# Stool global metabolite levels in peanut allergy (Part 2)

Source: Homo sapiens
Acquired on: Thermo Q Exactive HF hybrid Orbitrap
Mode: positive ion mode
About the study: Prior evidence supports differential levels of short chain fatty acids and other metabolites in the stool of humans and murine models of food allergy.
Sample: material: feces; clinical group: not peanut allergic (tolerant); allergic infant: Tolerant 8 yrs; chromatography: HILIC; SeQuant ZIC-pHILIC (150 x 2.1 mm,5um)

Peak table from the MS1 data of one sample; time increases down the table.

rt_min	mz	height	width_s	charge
18.78	106.0868	2.2e5	24	-
18.82	72.0705	1.0e5	6	-
18.84	252.1349	1.7e5	8	-
18.84	203.9556	1.2e5	23	-
18.86	112.0874	1.6e5	50	-
18.86	72.0927	1.1e5	14	-
18.91	72.0707	1.2e5	5	-
18.91	203.9563	1.1e5	18	-
18.91	72.0928	1.0e5	6	-
18.99	72.0704	1.3e5	17	-
19.01	133.0976	1.1e5	8	-
19.10	289.1379	1.5e5	27	-
19.10	289.1403	1.4e5	27	-
19.12	147.1448	1.5e5	7	-
19.12	72.0927	1.3e5	15	-
19.14	147.0802	1.8e5	8	-
19.20	234.0775	3.2e5	15	1
19.20	231.0682	1.2e5	27	-
19.24	358.1991	4.5e5	25	1
19.24	146.1179	1.5e5	6	-
19.24	115.0871	1.5e5	7	-
19.26	204.1346	2.0e5	28	-
19.26	137.1036	1.1e5	9	-
19.28	135.1019	4.7e5	15	-
19.28	293.2167	1.7e5	15	1
19.28	149.5974	1.2e5	17	-
19.31	147.1449	3.4e5	14	1
19.31	148.1102	3.4e5	21	-
19.33	129.1026	1.9e5	18	-
19.33	293.2192	1.8e5	16	-
19.35	234.0774	3.5e5	10	-
19.35	149.1171	2.5e5	15	-
19.35	376.1693	1.6e5	23	1
19.35	376.1729	1.4e5	24	1
19.35	167.0818	1.3e5	26	-
19.35	174.1240	1.2e5	14	-
19.37	137.1038	1.5e5	13	-
19.39	214.0912	1.9e5	18	-
19.43	147.1451	2.5e5	5	-
19.43	136.0972	1.7e5	27	-
19.45	204.1349	1.3e5	11	-
19.50	147.1445	1.6e5	5	-
19.50	231.0697	1.4e5	33	-
19.52	256.1013	5.6e5	34	-
19.52	168.0296	1.3e5	20	-
19.56	147.1453	1.4e5	6	-
19.56	147.0813	1.1e5	9	-
19.58	234.0775	4.7e5	32	1
19.58	115.0871	1.8e5	25	-
19.64	191.1033	1.8e5	5	-
19.64	246.1279	1.1e5	57	-
19.66	102.0919	5.0e5	29	-
19.66	128.0710	3.6e5	30	1
19.66	99.0923	2.6e5	31	-
19.76	214.0909	1.1e5	48	-
19.79	310.6596	1.2e5	17	-
19.81	105.0428	1.1e5	43	-
19.96	210.1353	1.1e5	23	-
19.98	146.9808	2.8e5	84	-
20.04	310.6617	1.7e5	24	-
20.25	362.1794	1.7e5	49	-
20.25	128.0711	1.3e5	39	-
20.27	168.0296	1.3e5	88	-
20.29	268.8943	1.2e5	267	-
20.31	210.1354	1.6e5	40	-
20.33	169.0975	1.3e5	56	-
20.33	246.1260	1.2e5	73	-
20.33	310.6617	1.1e5	20	-
20.37	176.1164	2.6e5	24	1
20.37	180.1598	1.2e5	89	-
20.37	234.0775	1.1e5	22	-
20.39	184.1244	4.4e5	25	-
20.39	116.0711	1.3e5	100	-
20.41	184.1306	1.2e5	29	-
20.45	136.9502	1.1e5	19	-
20.48	362.1762	2.0e5	67	1
20.50	101.1160	3.8e5	53	-
20.58	136.9503	1.1e5	17	-
20.71	234.0776	1.1e5	23	-
20.75	169.0976	1.2e5	126	-
20.90	96.9579	1.9e5	78	-
20.90	234.0774	1.2e5	23	-
21.07	189.1349	3.6e5	23	-
21.58	146.9806	3.5e5	325	1
21.74	136.9502	1.5e5	66	-
21.82	88.0764	1.8e5	428	-
21.82	88.0876	1.4e5	28	-
21.89	136.9502	1.4e5	7	-
22.24	136.9502	1.4e5	22	-
22.46	309.6599	1.1e5	42	-
22.48	162.9294	3.8e5	340	-
22.48	100.0763	2.2e5	476	-
22.68	140.0216	1.1e5	295	-
22.78	203.9560	3.0e5	282	-
22.96	145.1086	4.8e5	31	1
23.02	143.0400	1.0e5	33	-
23.29	136.9502	1.7e5	130	-
23.72	130.0978	3.3e5	43	1
24.50	96.9579	2.5e5	381	-
24.50	213.0987	2.1e5	234	-
24.52	119.0401	1.1e5	122	-
24.70	136.9502	1.6e5	57	-
24.78	132.1022	4.8e5	447	1
24.96	86.0971	3.2e5	134	1
25.04	143.0400	1.7e5	170	-
25.22	268.8922	1.1e5	383	-
25.69	213.0987	2.0e5	113	-
26.08	86.0971	3.4e5	106	1
26.16	146.9806	2.3e5	84	1
26.41	105.0428	4.1e5	32	1
26.41	234.9183	4.0e5	30	1
26.41	296.9191	1.3e5	40	-
26.41	274.9350	1.2e5	28	-
26.55	234.0776	4.2e5	176	1
26.55	116.0823	1.1e5	35	-
26.62	72.0816	1.3e5	79	-
26.81	182.0240	3.1e5	202	-
26.89	143.0399	1.7e5	33	-
27.00	103.1235	2.8e5	247	-
27.02	86.0971	3.3e5	28	-
27.11	143.0399	2.0e5	29	-
27.16	144.9277	3.2e5	5	-
27.18	119.0400	1.7e5	57	-
27.29	184.9202	1.8e5	14	-
27.31	184.9205	1.8e5	9	-
27.38	86.9093	5.7e5	26	-
27.40	86.0971	1.7e5	22	-
27.40	200.8942	1.5e5	14	-
27.56	122.9459	1.8e5	22	-
27.59	162.8997	6.1e5	37	-
27.61	94.9132	1.6e5	10	-
27.64	94.9467	1.9e5	7	-
27.64	176.8319	1.1e5	8	-
27.68	176.9178	1.5e5	10	-
27.70	314.7864	4.0e5	12	-
27.70	340.8286	2.9e5	21	1
27.70	234.8400	2.0e5	9	-
27.72	298.8145	1.7e5	28	-
27.72	198.9230	1.2e5	28	-
27.74	638.6984	1.4e5	23	1
27.74	638.7041	1.4e5	20	1
27.76	376.7868	6.5e5	18	1
27.76	314.7874	5.0e5	12	-
27.76	438.7865	4.7e5	20	-
27.76	180.8717	3.8e5	21	-
27.76	140.9178	3.1e5	27	-
27.76	538.7424	1.9e5	19	-
27.76	322.8563	1.8e5	27	-
27.76	250.8442	1.6e5	28	-
27.76	243.9814	1.6e5	39	-
27.76	476.7460	1.5e5	20	-
27.76	316.7840	1.5e5	16	-
27.76	316.7867	1.5e5	16	-
27.76	260.8584	1.4e5	32	-
27.76	476.7419	1.3e5	23	-
27.76	440.7842	1.3e5	20	1
27.76	98.9264	1.1e5	28	-
27.76	360.8153	1.1e5	25	-
27.78	538.7470	1.8e5	18	-
27.78	298.8121	1.7e5	25	-
27.78	260.8566	1.4e5	31	-
27.81	94.9472	1.6e5	4	-
27.83	94.9139	1.7e5	5	-
27.83	250.8424	1.7e5	30	-
27.83	378.7841	1.5e5	20	-
27.83	176.9186	1.4e5	7	-
27.83	440.7882	1.2e5	20	-
27.85	238.8757	6.1e5	23	-
27.85	194.8772	5.8e5	33	-
27.85	234.8404	1.7e5	8	-
27.85	360.8120	1.3e5	27	-
27.85	180.1596	1.2e5	57	-
27.87	81.9884	1.9e5	30	-
27.87	112.9317	1.4e5	54	-
27.87	322.8592	1.4e5	27	-
27.93	243.9797	1.5e5	41	-
27.97	132.1022	2.6e5	18	-
28.01	153.9581	4.5e5	56	-
28.01	122.9460	1.7e5	37	-
28.01	74.0720	1.4e5	16	-
28.01	198.9233	1.1e5	26	-
28.15	86.0971	1.6e5	25	-
28.17	74.0720	1.9e5	18	-
28.30	86.0971	1.9e5	9	-
28.30	200.8943	1.0e5	24	-
28.50	146.9807	1.5e5	40	-
28.50	184.9203	1.5e5	16	-
28.50	218.8958	1.2e5	12	-
28.50	178.9034	1.1e5	28	-
28.66	234.0776	1.3e5	11	-
28.74	214.0910	1.0e5	33	-
28.79	250.0517	1.2e5	25	-
28.88	136.9502	1.0e5	9	-
29.01	86.0971	3.0e5	42	-
29.14	136.9502	1.4e5	18	-
29.27	144.9278	1.3e5	28	-
29.45	136.9502	1.5e5	13	-
29.87	136.9502	1.8e5	28	-
